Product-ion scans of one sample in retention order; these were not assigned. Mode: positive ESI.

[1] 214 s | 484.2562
<moz>136.0620 137.0631 139.0853 181.0813 221.1222 237.1127 394.2606 396.2783 397.2863 422.2559 440.2653 441.2701 466.2428 484.2568</moz>
<rel_int>100 7 3 2 2 2 2 7 2 6 10 5 7 50</rel_int>

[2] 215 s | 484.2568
<moz>123.0420 136.0619 137.0611 138.0548 149.0688 178.0715 191.0697 197.0793 209.0769 223.0928 225.1139 233.0833 295.1483 394.2571 396.2752 422.2556 423.2577 440.2616 441.2689 466.2448 467.2420 484.2563</moz>
<rel_int>4 100 9 6 4 2 2 2 3 2 3 3 3 5 11 7 4 6 5 11 3 39</rel_int>

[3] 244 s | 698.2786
<moz>123.0404 197.0807 209.0804 237.1175 253.1076 255.1213 271.1157 293.1730 295.1146 295.1516 309.1315 309.1721 350.0851 351.0890 351.2170 352.0871 397.1905 430.2169 654.2881 698.2805</moz>
<rel_int>3 2 3 2 2 3 2 4 4 5 3 2 100 27 2 8 3 2 4 80</rel_int>

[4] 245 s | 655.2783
<moz>123.0397 137.0572 139.0709 175.1174 179.0691 195.0986 197.0802 209.0782 237.1105 249.1498 253.1395 255.1209 267.1222 269.1353 323.1497 325.1600 327.1686 351.1944 353.1516 430.2217 596.2623 655.2753</moz>
<rel_int>7 5 4 4 4 4 4 6 4 4 5 5 5 4 4 4 3 3 4 6 3 100</rel_int>

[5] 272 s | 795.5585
<moz>84.0809 123.0418 137.0556 282.2422 292.2274 293.2287 302.2122 310.2373 311.2415 381.1793 381.3138 383.1681 391.2936 409.3075 410.3102 437.1931 438.1965 494.3570 495.3626 565.3958 566.3945 678.4810</moz>
<rel_int>6 8 6 10 29 6 9 95 20 5 5 6 11 100 24 37 10 45 11 24 8 19</rel_int>

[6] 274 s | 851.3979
<moz>97.0662 119.0869 123.0410 135.0824 137.0552 159.0652 179.0699 181.0829 197.0779 209.0791 211.0938 249.1091 255.1243 267.1147 311.1401 345.1590 403.2026 435.2707 437.1931 438.1976 439.2194 461.2439</moz>
<rel_int>6 5 12 4 10 4 4 7 6 5 5 4 8 5 4 5 6 5 100 41 7 5</rel_int>

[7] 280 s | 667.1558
<moz>123.0422 123.0825 137.0574 193.0850 195.1037 209.0775 221.1174 223.0950 235.1304 237.1106 255.1231 265.0982 281.1381 293.1359 295.1513 325.1287 577.1430 578.1490 579.1397 580.1423 581.1332 667.1541</moz>
<rel_int>30 14 17 10 14 19 10 21 10 10 10 10 10 9 12 10 49 33 100 24 33 11</rel_int>

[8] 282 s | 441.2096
<moz>109.0644 123.0803 130.0669 137.0583 158.0618 179.0681 181.0835 209.0790 237.1113 251.1287 299.1183 311.1479 327.1133 342.0941 343.1083 344.1117 355.1115 370.0935 371.1026 372.1069 383.1054 384.1089</moz>
<rel_int>8 10 5 4 22 7 6 10 6 7 8 5 19 5 35 11 8 17 100 25 12 5</rel_int>

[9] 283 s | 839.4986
<moz>123.0432 123.0810 197.0803 209.0839 221.1177 223.0989 253.1366 255.1251 325.1633 380.1011 385.1783 409.2043 425.2122 428.2397 437.2194 444.2182 457.2373 483.2589 728.4451 811.5015 837.3978 839.4992</moz>
<rel_int>1 1 2 1 1 1 1 1 1 1 1 1 1 1 1 1 1 1 1 1 1 100</rel_int>

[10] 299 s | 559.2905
<moz>95.0853 123.0422 123.0828 137.0570 137.0939 139.0746 165.0951 179.1036 181.0818 183.0651 193.0870 194.0905 197.0780 211.1323 223.0947 251.1277 263.0901 293.1721 295.1487 297.1302 329.1568 557.2977</moz>
<rel_int>4 20 8 12 4 5 8 4 10 4 100 11 6 9 4 6 4 4 4 5 5 4</rel_int>

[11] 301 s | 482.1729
<moz>193.0287 220.0561 258.0687 350.0955 351.0968 352.0907 365.1166 394.1583 395.1606 396.1560 397.1536 440.1620 482.1718</moz>
<rel_int>2 2 2 8 2 3 3 100 27 34 11 5 4</rel_int>

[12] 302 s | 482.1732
<moz>350.0939 351.0976 352.0945 365.1158 394.1579 395.1607 396.1560 397.1533 404.1875 423.1625 440.1628 442.1586 482.1721</moz>
<rel_int>8 3 3 2 100 28 36 11 4 3 4 2 2</rel_int>

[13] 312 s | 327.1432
<moz>109.1020 123.0799 148.0769 150.0553 176.1076 253.1340 281.1656 282.1694 283.1735 296.1895 297.1907 325.2306</moz>
<rel_int>3 3 2 2 28 3 100 23 2 14 4 17</rel_int>

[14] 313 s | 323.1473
<moz>148.0754 176.1079 253.1362 281.1658 282.1689 296.1899</moz>
<rel_int>6 26 2 100 12 14</rel_int>

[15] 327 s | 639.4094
<moz>97.0653 123.0420 137.0550 181.0817 197.0777 207.1037 209.0771 221.1137 223.0968 237.1105 253.1085 255.1236 265.1074 267.1228 277.1784 295.1159 309.1342 323.1488 341.1575 365.1619 381.1942 639.4086</moz>
<rel_int>7 17 8 7 7 6 8 6 6 6 6 6 12 6 5 8 6 8 6 6 6 100</rel_int>

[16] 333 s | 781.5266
<moz>123.0408 163.0774 179.0743 181.0829 184.0740 193.0855 195.1025 197.0780 209.0772 211.0935 237.1117 253.1381 269.1355 277.1424 281.1355 294.2427 295.1519 365.1530 381.1933 393.3151 779.4630 781.5281</moz>
<rel_int>31 11 10 11 100 11 13 10 21 15 11 13 11 10 12 21 15 10 11 25 10 42</rel_int>

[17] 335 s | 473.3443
<moz>95.0827 97.0647 107.0873 123.0789 137.0591 139.0748 151.0752 157.1003 163.0764 167.0713 177.0892 179.0712 181.0827 195.1030 197.0804 209.0791 223.0959 224.1005 225.0766 241.1053 267.1213 473.3445</moz>
<rel_int>3 6 6 5 5 5 5 4 4 5 5 4 5 4 5 4 13 4 6 5 5 100</rel_int>

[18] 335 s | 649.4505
<moz>97.0643 123.0827 139.0744 181.0818 193.0861 197.0787 221.1140 223.0943 237.1082 251.1267 255.1212 295.1140 297.1346 311.1452 329.1555 333.2043 349.1653 361.2692 407.2386 646.3141 647.3161 649.4490</moz>
<rel_int>5 6 5 9 6 10 10 5 11 5 6 5 5 10 9 6 6 12 5 5 7 100</rel_int>

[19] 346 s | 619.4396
<moz>99.0451 113.0587 123.0412 123.0798 137.0576 253.1050 253.1423 329.1568 388.2439 389.2593 393.9710 413.9803 415.9702 437.2260 455.9832 475.9969 477.9905 478.9973 540.0065 541.0192 558.0126 619.4390</moz>
<rel_int>2 2 2 2 1 2 2 2 7 2 3 3 3 1 3 3 6 2 16 2 4 100</rel_int>

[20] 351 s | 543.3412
<moz>123.0421 181.0854 209.0800 232.1317 407.2416 408.2440 409.2480 487.2797 541.3002 543.3403</moz>
<rel_int>3 3 2 3 100 25 4 5 2 70</rel_int>

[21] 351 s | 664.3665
<moz>109.0668 123.0430 193.0859 195.0988 197.0794 209.0787 211.0971 221.1177 253.1424 267.1234 279.1215 307.1611 323.1447 341.1605 369.1871 379.1739 419.3125 608.3015 661.3896 661.4252 662.3833 664.3655</moz>
<rel_int>9 15 10 16 8 13 12 9 14 11 10 13 9 10 11 10 8 8 8 8 15 100</rel_int>

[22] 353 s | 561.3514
<moz>97.0651 99.0435 111.0817 113.0579 123.0424 123.0791 137.0589 159.0449 181.0823 183.0667 193.0839 197.0783 251.1219 303.1629 307.1894 313.1609 389.2423 501.3192 505.2933 559.3152 559.3783 561.3522</moz>
<rel_int>9 5 5 6 6 11 8 8 4 5 6 9 5 4 4 6 9 4 6 5 9 100</rel_int>

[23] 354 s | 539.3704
<moz>113.0602 123.0409 123.0798 137.0582 181.0854 193.0849 209.0799 237.1065 249.1072 265.1882 279.1624 293.1888 295.1178 295.1583 307.1514 317.1532 321.1827 322.1813 395.2547 407.2407 408.2459 469.3264</moz>
<rel_int>6 9 5 6 10 5 5 7 4 4 4 6 4 4 4 8 30 8 18 100 6 4</rel_int>

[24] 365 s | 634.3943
<moz>105.0342 123.0437 137.0572 164.0791 181.0847 195.0999 197.0792 209.0795 211.0991 221.1156 235.1351 237.1113 253.1050 255.1201 293.1393 313.1696 329.1604 367.1699 385.1715 403.3133 631.4243 634.3962</moz>
<rel_int>18 11 13 8 10 9 14 9 10 8 10 16 15 7 9 8 27 9 29 8 9 100</rel_int>

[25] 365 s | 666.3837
<moz>123.0423 137.0594 138.0634 151.0733 154.0589 181.0835 193.0855 197.0801 237.1089 266.1498 280.1671 295.1519 296.1566 309.1682 351.1437 407.2418 408.2448 409.2420 421.2594 423.2376 424.2404 567.3135</moz>
<rel_int>8 5 5 8 4 4 3 3 3 8 6 22 7 13 4 100 19 4 4 7 3 5</rel_int>

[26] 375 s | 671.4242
<moz>123.0426 137.0569 151.0739 181.0842 193.0810 197.0795 209.0775 237.1118 255.1173 279.1566 329.1588 360.2153 361.2174 385.1862 407.2408 408.2432 450.2708 535.3256 615.3664 616.3647 669.4062 671.4243</moz>
<rel_int>4 2 2 2 2 2 2 3 3 2 2 33 9 2 35 9 2 2 3 2 3 100</rel_int>

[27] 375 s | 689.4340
<moz>123.0423 137.0579 181.0850 195.1066 197.0796 209.0764 211.0959 237.1087 253.1008 255.1224 295.1525 318.1703 329.1543 385.1859 430.2945 435.2863 607.4324 628.3832 629.4146 687.3395 687.3979 689.4312</moz>
<rel_int>10 13 6 8 12 7 5 5 5 7 9 8 9 6 6 7 7 12 14 5 7 100</rel_int>

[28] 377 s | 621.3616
<moz>137.0584 181.0832 209.0799 283.1128 323.1442 329.1584 455.9830 475.9930 477.9898 519.2928 520.2975 521.3090 522.3124 540.0054 541.0018 558.0247 565.3002 566.3043 618.3727 619.3743 619.4420 621.3622</moz>
<rel_int>1 1 1 1 1 1 1 1 1 4 1 7 2 2 1 1 2 1 1 1 1 100</rel_int>

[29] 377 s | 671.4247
<moz>123.0429 177.0906 181.0823 193.0841 195.1022 197.0782 209.0791 223.0941 311.1444 329.1561 360.2160 361.2198 407.2411 408.2459 409.2522 443.2043 449.2674 450.2682 524.3389 604.3887 615.3610 671.4244</moz>
<rel_int>5 3 3 3 2 3 3 3 4 3 76 18 75 17 4 3 3 6 2 3 3 100</rel_int>

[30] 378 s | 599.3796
<moz>169.0509 204.1394 230.1182 232.1338 247.0974 248.1293 257.0816 260.1295 275.0930 276.1232 277.1274 294.1351 303.1600 304.1186 322.1302 331.1548 332.1587 349.1662 378.1925 548.3207 596.3824 597.3839</moz>
<rel_int>18 18 59 86 21 20 25 17 27 68 18 34 21 48 81 100 20 21 23 59 22 17</rel_int>

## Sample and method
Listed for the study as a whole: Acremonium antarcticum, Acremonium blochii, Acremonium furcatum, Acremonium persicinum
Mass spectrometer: impact HD
Preparation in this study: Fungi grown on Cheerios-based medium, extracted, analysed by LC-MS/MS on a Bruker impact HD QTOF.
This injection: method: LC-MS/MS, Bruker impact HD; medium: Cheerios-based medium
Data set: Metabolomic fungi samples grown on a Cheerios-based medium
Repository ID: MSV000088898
